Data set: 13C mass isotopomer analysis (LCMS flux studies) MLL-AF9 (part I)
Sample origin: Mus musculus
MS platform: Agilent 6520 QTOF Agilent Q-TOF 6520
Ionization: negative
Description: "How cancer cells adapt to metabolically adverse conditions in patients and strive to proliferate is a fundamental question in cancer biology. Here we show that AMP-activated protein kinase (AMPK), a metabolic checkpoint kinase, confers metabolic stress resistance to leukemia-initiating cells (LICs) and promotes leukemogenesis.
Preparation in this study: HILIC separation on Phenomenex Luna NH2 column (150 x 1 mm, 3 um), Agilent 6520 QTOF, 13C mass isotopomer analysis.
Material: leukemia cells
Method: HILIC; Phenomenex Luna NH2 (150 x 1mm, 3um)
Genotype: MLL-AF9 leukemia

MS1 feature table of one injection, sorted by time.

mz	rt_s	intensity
399.052	809	2.0e3
376.121	809	2.0e3
330.078	809	1.5e3
423.093	809	1.4e3
472.247	809	1.4e3
345.088	810	4.0e3
274.051	810	2.7e3
161.839	810	1.7e3
331.102	811	2.3e3
271.102	811	2.3e3
445.131	811	1.3e3
126.902	811	1.3e3
195.033	812	1.6e3
805.985	814	6.2e3
160.841	816	2.4e3
337.900	816	2.0e3
329.921	816	1.9e3
207.070	816	1.6e3
326.033	816	1.6e3
636.233	817	2.5e3
522.110	817	1.4e3
292.893	817	1.3e3
332.916	819	3.5e3
327.031	819	2.4e3
313.907	819	2.2e3
380.906	819	1.6e3
396.863	819	1.3e3
174.954	820	2.4e3
259.920	822	4.9e3
579.077	823	1.4e3
196.902	824	2.0e3
338.897	824	1.8e3
214.913	825	2.4e3
372.134	827	1.2e3
192.958	829	1.9e3
174.986	829	1.4e3
694.893	829	1.4e3
331.918	830	2.3e3
486.248	830	1.2e3
378.133	831	3.9e3
337.896	831	2.6e3
288.908	835	3.5e3
253.048	835	2.0e3
338.895	835	2.0e3
617.238	835	1.7e3
399.054	835	1.5e3
372.137	835	1.3e3
136.935	836	3.7e3
249.034	836	3.6e3
161.841	836	2.7e3
173.957	836	1.8e3
356.994	836	1.4e3
234.923	837	3.9e3
260.920	837	3.5e3
132.885	838	4.5e3
314.905	838	3.9e3
335.901	838	2.4e3
310.900	838	1.4e3
131.889	838	1.4e3
144.869	839	4.5e3
233.923	839	3.7e3
1086.530	839	1.6e3
207.068	839	1.5e3
472.249	839	1.3e3
146.866	840	4.3e3
292.890	840	2.0e3
670.222	840	1.8e3
465.151	840	1.6e3
129.892	840	1.4e3
271.153	840	1.2e3
159.844	841	2.6e3
618.234	841	2.5e3
311.910	841	2.5e3
198.953	841	2.3e3
313.908	841	2.3e3
515.276	841	1.5e3
364.887	841	1.4e3
343.091	842	2.4e3
311.183	842	1.4e3
904.969	843	2.6e3
214.912	843	2.3e3
276.931	844	3.6e3
234.921	844	3.6e3
429.056	844	2.4e3
637.221	844	1.4e3
260.918	846	3.6e3
380.904	846	1.6e3
317.095	846	1.4e3
1086.029	847	1.5e3
270.941	848	1.6e3
327.029	849	2.4e3
529.285	849	1.4e3
957.970	850	3.3e3
896.017	850	3.1e3
880.022	850	2.0e3
503.273	850	1.4e3
672.222	850	1.4e3
148.862	851	1.5e3
423.094	851	1.3e3
616.234	852	5.8e3
503.008	852	2.2e3
195.033	852	2.2e3
311.094	853	2.9e3
487.278	853	2.8e3
331.103	853	2.4e3
501.262	853	1.9e3
621.327	853	1.3e3
489.270	854	1.7e3
389.120	854	1.6e3
518.978	854	1.3e3
171.076	855	4.8e3
274.052	855	2.7e3
470.254	855	2.4e3
261.057	855	1.9e3
347.091	855	1.8e3
531.284	855	1.3e3
246.021	856	1.4e3
595.313	856	1.3e3
855.977	857	2.1e3
522.109	857	1.7e3
124.005	857	1.2e3
239.032	858	4.8e3
705.993	858	3.6e3
171.005	858	2.7e3
997.015	858	2.1e3
330.081	858	1.6e3
171.133	858	1.3e3
260.087	859	2.8e3
513.292	859	1.6e3
326.029	859	1.3e3
78.959	860	3.9e3
346.092	860	1.3e3
304.063	860	1.3e3
470.261	861	2.4e3
197.806	861	2.3e3
327.032	861	2.3e3
122.984	861	1.7e3
201.029	862	2.6e3
331.104	862	2.4e3
399.050	862	2.1e3
389.126	862	1.4e3
644.315	863	6.1e3
517.259	863	1.4e3
486.250	863	1.4e3
326.033	863	1.3e3
390.128	863	1.3e3
345.089	864	3.6e3
630.298	864	3.0e3
388.131	864	2.7e3
371.244	864	1.9e3
469.286	865	4.5e3
636.238	865	2.3e3
503.269	865	2.0e3
515.279	865	1.8e3
501.264	865	1.6e3
762.846	865	1.6e3
634.245	866	4.3e3
435.251	866	2.2e3
465.150	866	1.6e3
367.238	866	1.5e3
529.282	866	1.4e3
727.282	867	2.7e3
343.210	867	2.5e3
930.411	867	1.7e3
223.206	868	4.2e3
267.194	868	3.2e3
431.226	868	2.5e3
685.350	868	1.3e3
623.253	868	1.3e3
439.267	868	1.3e3
677.333	868	1.2e3
689.315	869	2.6e3
201.025	869	2.5e3
919.422	869	2.0e3
505.267	869	1.5e3
621.284	869	1.5e3
364.022	870	3.8e3
859.370	870	3.2e3
511.125	870	1.7e3
437.265	871	4.1e3
489.143	871	2.2e3
143.103	871	2.1e3
473.236	871	1.7e3
192.956	871	1.4e3
411.682	871	1.4e3
716.325	871	1.3e3
344.030	872	5.9e3
640.138	872	5.7e3
184.108	872	2.9e3
913.392	872	2.5e3
702.340	872	2.4e3
199.071	872	2.3e3
262.086	872	2.2e3
367.036	872	1.3e3
796.224	873	5.0e3
153.065	873	3.2e3
198.087	873	3.2e3
179.044	873	3.0e3
141.065	873	2.5e3
315.179	873	2.1e3
216.098	873	2.0e3
167.045	873	1.9e3
818.203	873	1.7e3
255.078	873	1.5e3
519.239	873	1.3e3
210.087	874	5.4e3
242.076	874	5.4e3
423.285	874	4.7e3
197.055	874	4.0e3
657.118	874	2.8e3
127.050	874	2.7e3
181.058	874	2.2e3
144.048	874	1.9e3
613.158	874	1.7e3
320.085	874	1.6e3
166.097	874	1.3e3
600.266	874	1.3e3
155.081	875	4.3e3
185.057	875	2.5e3
657.121	875	2.3e3
386.015	875	2.2e3
311.091	875	1.6e3
238.078	875	1.4e3
112.039	875	1.3e3
958.188	875	1.3e3
628.293	876	4.2e3
603.285	876	2.1e3
673.090	876	1.7e3
410.050	876	1.3e3
723.334	876	1.3e3
344.184	877	2.1e3
99.056	877	1.6e3
469.076	877	1.4e3
424.290	877	1.4e3
643.294	878	4.3e3
325.168	878	3.9e3
682.303	878	1.6e3
345.078	878	1.4e3
310.174	878	1.3e3
309.166	879	5.0e3
616.246	880	4.0e3
585.251	880	3.6e3
341.162	880	1.8e3
343.169	880	1.6e3
401.198	880	1.4e3
501.258	880	1.3e3
289.068	881	2.3e3
1114.064	881	1.9e3
311.095	881	1.6e3
330.161	881	1.6e3
458.221	882	3.2e3
243.099	882	2.5e3
417.191	882	1.5e3
164.835	882	1.3e3
479.167	883	4.8e3
567.295	883	4.7e3
1085.551	883	3.6e3
342.164	883	2.5e3
316.147	883	2.0e3
459.215	883	1.9e3
660.132	883	1.8e3
487.269	883	1.7e3
196.107	883	1.4e3
376.133	884	4.0e3
240.099	884	2.7e3
373.172	884	1.7e3
760.296	884	1.7e3
195.810	884	1.7e3
207.067	884	1.6e3
114.055	884	1.4e3
486.240	884	1.3e3
134.893	885	3.9e3
302.137	885	3.6e3
543.247	885	2.6e3
390.148	885	1.3e3
360.160	885	1.3e3
766.328	885	1.3e3
227.102	886	2.4e3
253.071	886	1.8e3
502.230	886	1.7e3
406.156	886	1.6e3
388.146	886	1.5e3
472.238	886	1.4e3
392.144	887	2.8e3
288.115	887	2.2e3
401.172	888	1.8e3
374.147	888	1.7e3
635.218	888	1.6e3
249.035	889	4.1e3
521.109	889	3.5e3
157.122	889	2.3e3
248.044	889	1.2e3
331.111	890	1.9e3
305.081	890	1.7e3
636.239	890	1.5e3
255.121	891	3.7e3
487.279	891	2.3e3
465.155	891	2.0e3
333.110	891	1.4e3
616.235	892	3.6e3
332.916	892	2.8e3
372.139	892	2.6e3
345.095	892	2.6e3
431.181	892	1.3e3
171.042	893	5.2e3
358.130	893	3.4e3
271.154	893	1.5e3
139.112	893	1.3e3
517.271	893	1.3e3
251.059	894	4.9e3
399.049	894	3.2e3
224.025	894	3.2e3
185.059	894	2.2e3
207.068	894	2.1e3
332.119	894	2.0e3
788.331	894	1.9e3
143.106	894	1.5e3
303.112	894	1.5e3
124.007	894	1.4e3
290.095	894	1.4e3
519.109	895	5.5e3
312.908	895	3.2e3
228.094	895	3.1e3
279.098	895	3.0e3
329.921	895	1.7e3
347.103	895	1.6e3
489.270	895	1.4e3
315.042	896	3.1e3
727.272	896	2.1e3
501.263	896	1.6e3
213.083	896	1.3e3
529.291	896	1.3e3
208.933	897	3.0e3
327.032	897	2.0e3
482.156	897	1.8e3
380.903	897	1.5e3
285.097	897	1.4e3
450.169	897	1.4e3
140.010	897	1.4e3
195.030	897	1.4e3
407.152	897	1.4e3
247.090	898	6.1e3
302.099	898	2.2e3
388.131	898	1.9e3
136.890	898	1.7e3
337.160	898	1.6e3
210.929	898	1.5e3
317.101	898	1.4e3
389.122	898	1.3e3
472.244	898	1.3e3
260.086	899	4.1e3
331.918	899	2.1e3
314.907	899	1.6e3
170.044	900	3.7e3
200.056	900	2.4e3
359.121	900	2.1e3
473.178	900	2.0e3
273.090	900	1.3e3
255.232	901	2.7e3
947.364	901	1.6e3
88.040	902	4.8e3
146.046	902	3.4e3
173.090	902	2.8e3
515.279	902	1.4e3
156.029	903	4.9e3
114.019	903	4.7e3
152.985	903	1.7e3
82.066	903	1.4e3
126.056	903	1.3e3
211.133	904	2.7e3
132.033	904	2.0e3
145.092	904	1.7e3
59.014	904	1.7e3
145.051	905	5.9e3
234.061	905	1.3e3
304.060	905	1.3e3
85.029	906	3.1e3
101.024	906	2.0e3
177.037	906	1.7e3
367.085	906	1.7e3
303.052	907	3.5e3
112.040	907	3.2e3
465.164	907	1.3e3
323.006	909	3.0e3
138.987	909	2.8e3
194.997	909	2.2e3
547.162	910	1.8e3
73.029	911	3.9e3
309.104	912	2.7e3
174.972	913	4.1e3
206.937	913	1.8e3
159.010	914	4.5e3
671.095	914	1.4e3
87.009	914	1.4e3
190.966	915	2.5e3
192.968	915	2.0e3
87.008	915	1.5e3
322.044	916	4.5e3
241.143	916	4.2e3
616.228	916	2.9e3
